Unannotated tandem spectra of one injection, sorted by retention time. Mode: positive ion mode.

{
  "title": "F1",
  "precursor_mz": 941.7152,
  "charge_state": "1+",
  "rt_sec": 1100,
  "mz": [941.706, 919.573, 914.411, 906.844, 906.753, 885.606, 883.549, 875.245, 874.654, 874.522, 874.022, 873.676, 790.548, 738.818, 696.849, 687.553, 670.844, 668.340, 650.959, 602.806, 564.487, 563.165, 559.423, 534.869, 451.461, 256.001, 213.162],
  "abundance": [1.000, 0.040, 0.034, 0.007, 0.096, 0.041, 0.114, 0.035, 0.125, 0.160, 0.018, 0.114, 0.009, 0.032, 0.016, 0.040, 0.121, 0.027, 0.041, 0.028, 0.043, 0.052, 0.057, 0.019, 0.023, 0.051, 0.076]
}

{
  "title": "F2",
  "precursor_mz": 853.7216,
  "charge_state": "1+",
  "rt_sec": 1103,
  "mz": [853.722, 823.060, 794.637, 793.621, 788.798, 785.579, 739.858, 718.663, 718.586, 704.146, 670.949, 667.474, 650.864, 575.489, 571.981, 553.503, 524.640, 226.935, 184.073],
  "abundance": [1.000, 0.007, 0.016, 0.014, 0.008, 0.020, 0.007, 0.006, 0.013, 0.008, 0.008, 0.015, 0.011, 0.007, 0.013, 0.013, 0.009, 0.014, 0.301]
}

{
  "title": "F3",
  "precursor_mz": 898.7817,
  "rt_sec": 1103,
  "mz": [898.776, 882.739, 881.759, 863.737, 853.652, 840.774, 839.582, 831.538, 830.570, 812.839, 779.595, 758.305, 746.646, 740.995, 722.752, 715.597, 706.872, 624.496, 603.512, 603.354, 601.572, 601.516, 599.500, 597.481, 577.510, 575.322, 339.282, 270.224, 263.234, 245.222, 226.952, 204.182, 100.112, 96.089, 81.071, 46.066],
  "abundance": [0.910, 0.057, 0.175, 0.153, 0.044, 0.051, 0.076, 0.123, 0.112, 0.050, 0.037, 0.048, 0.106, 0.037, 0.031, 0.065, 0.060, 0.119, 0.069, 0.067, 0.042, 0.088, 0.211, 0.063, 0.307, 0.052, 0.102, 0.127, 0.091, 0.081, 0.180, 0.182, 0.129, 0.093, 0.149, 1.000]
}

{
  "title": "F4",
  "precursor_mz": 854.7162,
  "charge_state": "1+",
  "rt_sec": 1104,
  "mz": [854.717, 844.997, 842.893, 819.268, 808.957, 768.611, 732.142, 702.598, 650.840, 650.267, 644.145, 644.006, 507.431, 446.901, 438.143, 226.947, 185.077, 184.073, 125.000, 95.082, 90.978, 79.053],
  "abundance": [1.000, 0.011, 0.077, 0.011, 0.012, 0.024, 0.013, 0.010, 0.013, 0.013, 0.011, 0.012, 0.015, 0.026, 0.012, 0.023, 0.013, 0.448, 0.033, 0.011, 0.045, 0.022]
}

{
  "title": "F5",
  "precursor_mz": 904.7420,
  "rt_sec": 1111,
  "mz": [904.739, 859.681, 859.494, 859.095, 837.687, 836.669, 835.683, 795.642, 793.571, 792.731, 790.564, 778.599, 772.719, 768.644, 690.813, 628.540, 628.286, 627.534, 627.488, 624.495, 621.123, 616.652, 591.582, 576.508, 489.347, 467.375, 341.297, 269.222, 262.221, 257.187, 184.073, 158.965, 100.113, 64.977],
  "abundance": [1.000, 0.020, 0.014, 0.058, 0.026, 0.030, 0.026, 0.016, 0.015, 0.026, 0.009, 0.038, 0.028, 0.023, 0.025, 0.063, 0.010, 0.315, 0.079, 0.012, 0.018, 0.026, 0.032, 0.037, 0.015, 0.040, 0.070, 0.061, 0.073, 0.058, 0.454, 0.054, 0.041, 0.056]
}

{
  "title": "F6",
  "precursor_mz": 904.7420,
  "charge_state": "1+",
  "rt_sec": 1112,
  "mz": [904.735, 900.665, 887.713, 876.220, 870.729, 869.750, 859.382, 852.693, 837.687, 836.592, 826.689, 769.723, 706.688, 651.449, 628.575, 628.538, 627.533, 622.937, 617.514, 571.449, 565.301, 548.473, 361.275, 341.304, 185.077, 184.074, 100.114, 82.940],
  "abundance": [1.000, 0.009, 0.008, 0.007, 0.010, 0.006, 0.013, 0.033, 0.023, 0.011, 0.016, 0.012, 0.039, 0.034, 0.026, 0.026, 0.282, 0.008, 0.013, 0.007, 0.007, 0.046, 0.029, 0.048, 0.016, 0.146, 0.020, 0.029]
}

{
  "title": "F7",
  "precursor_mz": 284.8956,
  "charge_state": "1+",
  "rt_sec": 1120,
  "mz": [257.092, 243.172, 241.044, 208.974, 208.889, 208.829, 199.857, 196.874, 194.897, 194.865, 194.126, 193.864, 182.865, 180.885, 179.876, 175.111, 169.889, 169.858, 166.871, 164.927, 164.895, 162.880, 135.113, 119.088, 113.871, 110.104, 107.047, 101.115, 101.075, 49.945],
  "abundance": [0.164, 0.052, 0.031, 0.096, 0.057, 0.153, 0.136, 0.232, 0.062, 0.222, 0.169, 0.225, 0.122, 0.066, 0.063, 0.172, 0.033, 0.222, 0.189, 0.077, 0.127, 1.000, 0.128, 0.062, 0.038, 0.120, 0.115, 0.026, 0.343, 0.177]
}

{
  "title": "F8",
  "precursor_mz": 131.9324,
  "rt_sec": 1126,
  "mz": [100.933, 99.924, 90.978, 90.903, 72.937, 67.935, 62.983, 62.930, 61.929, 58.932, 56.942, 55.935, 46.988, 42.034],
  "abundance": [0.025, 0.043, 0.031, 0.139, 0.031, 1.000, 0.040, 0.295, 0.022, 0.022, 0.060, 0.119, 0.039, 0.021]
}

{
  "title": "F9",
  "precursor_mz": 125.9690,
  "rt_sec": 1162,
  "mz": [98.962, 97.932, 84.959, 84.937, 81.937, 69.937, 67.935, 57.935, 55.935, 53.039, 40.970],
  "abundance": [0.020, 1.000, 0.435, 0.170, 0.264, 0.143, 0.078, 0.048, 0.649, 0.035, 0.143]
}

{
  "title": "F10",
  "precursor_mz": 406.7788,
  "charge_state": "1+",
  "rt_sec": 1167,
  "mz": [389.760, 378.982, 378.806, 378.770, 378.671, 370.249, 362.788, 361.795, 361.745, 360.806, 358.793, 356.209, 333.761, 330.780, 327.325, 321.230, 321.188, 318.732, 317.892, 316.792, 309.784, 307.769, 302.820, 300.727, 291.024, 288.236, 281.778, 273.806, 272.806, 260.859, 246.857, 244.807, 228.821, 203.865, 170.867, 125.099],
  "abundance": [0.208, 0.117, 0.149, 0.077, 0.063, 0.549, 0.329, 0.365, 0.223, 0.207, 0.370, 0.072, 0.397, 0.451, 0.190, 0.092, 0.316, 0.085, 0.247, 1.000, 0.417, 0.282, 0.125, 0.314, 0.173, 0.105, 0.111, 0.254, 0.502, 0.189, 0.436, 0.157, 0.202, 0.395, 0.149, 0.116]
}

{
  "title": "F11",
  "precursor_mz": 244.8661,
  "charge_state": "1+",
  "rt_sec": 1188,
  "mz": [216.825, 212.847, 206.893, 198.931, 184.864, 181.867, 170.866, 167.861, 156.881, 156.867, 155.877, 155.859, 155.117, 144.903, 144.866, 126.875, 120.883, 96.936, 84.938, 72.938, 56.943],
  "abundance": [0.083, 0.025, 0.025, 0.043, 0.029, 0.063, 1.000, 0.028, 0.036, 0.023, 0.096, 0.052, 0.024, 0.094, 0.104, 0.126, 0.072, 0.051, 0.108, 0.079, 0.049]
}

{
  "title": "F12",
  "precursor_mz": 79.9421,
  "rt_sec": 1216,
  "mz": [78.042, 53.039, 51.023, 50.988],
  "abundance": [0.296, 1.000, 0.347, 0.263]
}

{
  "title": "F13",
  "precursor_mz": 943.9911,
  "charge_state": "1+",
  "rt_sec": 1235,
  "mz": [943.995, 898.429, 897.451, 872.440, 833.612, 444.416],
  "abundance": [1.000, 0.087, 0.179, 0.210, 0.042, 0.068]
}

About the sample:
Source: Homo sapiens
Mass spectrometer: 6545 Q-TOF LC/MS
Dose: 5 uL injection
Method: reversed-phase LC
Title: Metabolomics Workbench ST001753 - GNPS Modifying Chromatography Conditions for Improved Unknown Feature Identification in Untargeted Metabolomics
